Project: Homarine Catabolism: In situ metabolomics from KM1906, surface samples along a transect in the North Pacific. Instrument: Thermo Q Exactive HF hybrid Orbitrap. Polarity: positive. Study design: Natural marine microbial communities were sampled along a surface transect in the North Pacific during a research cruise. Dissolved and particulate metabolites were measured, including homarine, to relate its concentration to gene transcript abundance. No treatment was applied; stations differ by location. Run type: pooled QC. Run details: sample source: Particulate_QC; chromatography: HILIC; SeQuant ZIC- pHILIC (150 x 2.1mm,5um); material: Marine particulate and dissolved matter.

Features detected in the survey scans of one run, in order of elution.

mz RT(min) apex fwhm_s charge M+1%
393.213 2.27 4.8e4 19 - -
377.185 2.27 4.7e4 5 - -
117.070 2.27 4.6e4 12 - -
391.200 2.27 4.5e4 9 - -
201.112 2.27 4.2e4 16 - -
280.155 2.27 4.1e4 18 - -
350.174 2.27 3.9e4 14 - -
124.076 2.27 3.8e4 10 - -
155.118 2.27 3.8e4 25 - -
82.066 2.27 3.5e4 31 - -
340.394 2.27 3.5e4 9 - -
81.071 2.27 3.3e4 42 - -
185.129 2.27 3.2e4 10 - -
91.055 2.29 2.5e5 16 - -
267.134 2.29 2.2e5 5 - -
304.187 2.29 2.1e5 4 - -
345.214 2.29 2.1e5 5 - -
120.081 2.29 1.9e5 6 - -
329.135 2.29 1.9e5 4 - -
165.114 2.29 1.8e5 130 - -
165.091 2.29 1.8e5 12 - -
86.097 2.29 1.8e5 6 - -
130.087 2.29 1.7e5 6 - -
223.108 2.29 1.5e5 3 - -
215.139 2.29 1.5e5 4 - -
218.139 2.29 1.4e5 11 - -
126.066 2.29 1.3e5 4 - -
375.224 2.29 1.3e5 5 - -
123.081 2.29 1.3e5 10 - -
132.066 2.29 1.0e5 4 - -
279.137 2.29 1.0e5 4 - -
313.122 2.29 1.0e5 3 - -
147.081 2.29 1.0e5 17 - -
416.251 2.29 9.6e4 5 - -
166.087 2.29 9.6e4 5 - -
184.133 2.29 9.5e4 3 - -
446.261 2.29 9.0e4 4 - -
328.165 2.29 8.6e4 5 - -
316.212 2.29 8.5e4 7 - -
280.176 2.29 8.2e4 4 - -
202.144 2.29 8.0e4 4 - -
110.061 2.29 7.8e4 7 - -
156.102 2.29 7.5e4 10 - -
94.546 2.29 7.3e4 6 - -
225.121 2.29 7.1e4 5 - -
164.107 2.29 6.9e4 19 - -
241.119 2.29 6.7e4 5 - -
357.213 2.29 6.5e4 4 - -
231.123 2.29 6.3e4 4 - -
135.081 2.29 5.8e4 13 - -
97.065 2.29 5.8e4 7 - -
352.187 2.29 5.8e4 7 - -
517.299 2.29 5.7e4 3 - -
274.129 2.29 5.6e4 6 - -
174.113 2.29 5.6e4 15 - -
306.191 2.29 5.6e4 6 - -
171.102 2.29 5.6e4 9 - -
173.081 2.29 5.6e4 5 - -
228.123 2.29 5.4e4 5 - -
187.144 2.29 5.4e4 4 - -
152.071 2.29 5.4e4 6 - -
213.113 2.29 5.3e4 6 - -
109.065 2.29 5.2e4 21 - -
210.113 2.29 5.2e4 4 - -
293.244 2.29 5.0e4 8 - -
270.134 2.29 5.0e4 21 - -
423.224 2.29 4.9e4 7 - -
138.055 2.29 4.6e4 12 - -
155.070 2.29 4.6e4 5 - -
141.091 2.29 4.6e4 43 - -
248.164 2.29 4.6e4 7 - -
127.076 2.29 4.5e4 13 - -
93.070 2.29 4.1e4 57 - -
136.076 2.29 4.0e4 30 - -
98.061 2.29 3.9e4 13 - -
262.165 2.29 3.8e4 42 - -
242.175 2.29 3.8e4 5 - -
256.154 2.29 3.7e4 4 - -
147.055 2.29 3.6e4 54 - -
453.120 2.29 3.4e4 4 - -
359.243 2.30 2.2e5 6 - -
206.139 2.30 2.1e5 7 - -
190.073 2.30 1.8e5 12 - -
135.097 2.30 1.8e5 5 - -
192.096 2.30 1.7e5 5 - -
221.096 2.30 1.5e5 8 - -
225.134 2.30 1.2e5 5 - -
294.145 2.30 9.0e4 4 - -
290.171 2.30 7.6e4 6 - -
420.296 2.30 7.0e4 4 - -
487.288 2.30 6.6e4 4 - -
286.176 2.30 6.2e4 7 - -
282.170 2.30 5.1e4 16 - -
266.125 2.30 4.8e4 11 - -
191.111 2.30 4.3e4 47 - -
358.236 2.30 4.2e4 10 - -
361.208 2.30 4.2e4 7 - -
127.087 2.30 4.1e4 14 - -
144.102 2.30 4.0e4 13 - -
142.086 2.30 3.9e4 25 - -
125.082 2.30 3.8e4 7 - -
405.235 2.30 3.5e4 4 - -
242.160 2.30 3.2e4 7 - -
330.264 2.30 3.1e4 19 - -
152.107 2.30 3.1e4 9 - -
233.186 2.32 2.2e5 7 - -
142.123 2.32 1.6e5 8 - -
230.248 2.32 8.8e4 48 - -
315.301 2.32 8.2e4 14 - -
331.198 2.32 7.9e4 7 - -
172.116 2.32 7.8e4 122 - -
172.097 2.32 5.2e4 32 - -
103.051 2.32 3.9e4 51 - -
165.067 2.33 1.4e5 22 - -
143.049 2.33 6.3e4 22 - -
313.177 2.33 5.5e4 22 - -
246.037 2.33 5.0e4 9 - -
133.105 2.33 3.1e4 96 - -
141.114 2.35 1.1e5 191 - -
125.096 2.35 6.0e4 8 - -
253.128 2.35 4.1e4 7 - -
225.207 2.36 1.7e5 34 - -
160.181 2.36 3.5e4 18 - -
94.546 2.38 1.0e5 12 - -
100.025 2.38 8.6e4 22 - -
226.108 2.38 5.4e4 25 - -
329.280 2.38 4.9e4 52 - -
181.031 2.38 3.5e4 27 - -
166.065 2.40 1.6e5 32 - -
115.964 2.40 3.1e4 104 - -
257.113 2.41 1.6e5 19 - -
105.074 2.41 8.0e4 75 - -
142.052 2.41 5.2e4 24 - -
180.045 2.41 4.6e4 39 - -
136.062 2.43 1.2e5 34 - -
122.007 2.43 6.3e4 26 - -
234.099 2.44 7.1e4 22 - -
165.071 2.44 5.0e4 21 - -
299.100 2.44 3.6e4 21 - -
194.104 2.46 1.4e5 27 - -
282.120 2.46 5.3e4 29 - -
400.992 2.46 3.3e4 59 - -
89.072 2.47 7.6e4 29 - -
95.050 2.49 5.5e4 35 - -
128.954 2.49 3.9e4 86 - -
103.956 2.49 3.0e4 21 - -
398.994 2.50 6.2e4 60 - -
411.990 2.50 4.0e4 44 - -
663.454 2.50 3.1e4 26 - -
166.046 2.52 6.0e4 24 - -
233.915 2.52 5.9e4 16 - -
123.055 2.53 1.9e5 5 - -
60.058 2.53 4.1e4 54 - -
211.108 2.53 3.3e4 70 - -
235.913 2.55 5.5e4 14 - -
112.051 2.57 1.3e5 33 - -
149.014 2.57 5.6e4 26 - -
94.547 2.57 4.2e4 7 - -
73.533 2.58 3.7e4 34 - -
144.077 2.58 3.3e4 82 - -
95.061 2.63 1.6e5 41 - -
107.061 2.63 4.6e4 13 - -
110.072 2.63 4.3e4 44 - -
137.057 2.63 3.9e4 8 - -
96.045 2.64 1.2e5 30 - -
69.045 2.64 1.1e5 42 - -
96.056 2.64 7.1e4 16 - -
120.056 2.64 4.9e4 12 - -
438.379 2.64 3.1e4 59 - -
84.056 2.67 3.6e4 25 - -
127.073 2.69 7.7e4 149 - -
397.166 2.69 3.3e4 59 - -
124.059 2.69 3.1e4 18 - -
151.092 2.70 4.0e4 24 - -
324.217 2.70 3.7e4 70 - -
212.074 2.72 1.1e5 29 - -
115.070 2.72 3.7e4 9 - -
124.042 2.73 1.3e5 13 - -
216.095 2.73 4.1e4 93 - -
339.088 2.73 3.8e4 30 - -
127.050 2.75 1.3e5 32 - -
262.118 2.75 4.5e4 26 - -
185.165 2.75 3.7e4 80 - -
325.081 2.75 3.1e4 49 - -
97.040 2.77 1.4e5 25 - -
680.481 2.77 4.4e4 31 - -
84.081 2.78 3.6e4 43 - -
73.077 2.84 8.7e4 186 - -
334.311 2.84 3.3e4 22 - -
64.017 2.84 3.2e4 74 - -
94.547 2.86 5.0e4 11 - -
181.107 2.87 7.8e4 27 - -
228.232 2.87 4.6e4 117 - -
366.373 2.89 3.5e4 43 - -
270.038 2.89 3.4e4 83 - -
265.080 2.89 3.3e4 29 - -
250.094 2.90 4.0e4 47 - -
226.165 2.92 3.6e4 29 - -
234.077 2.96 1.8e5 191 - -
294.952 2.96 4.7e4 93 - -
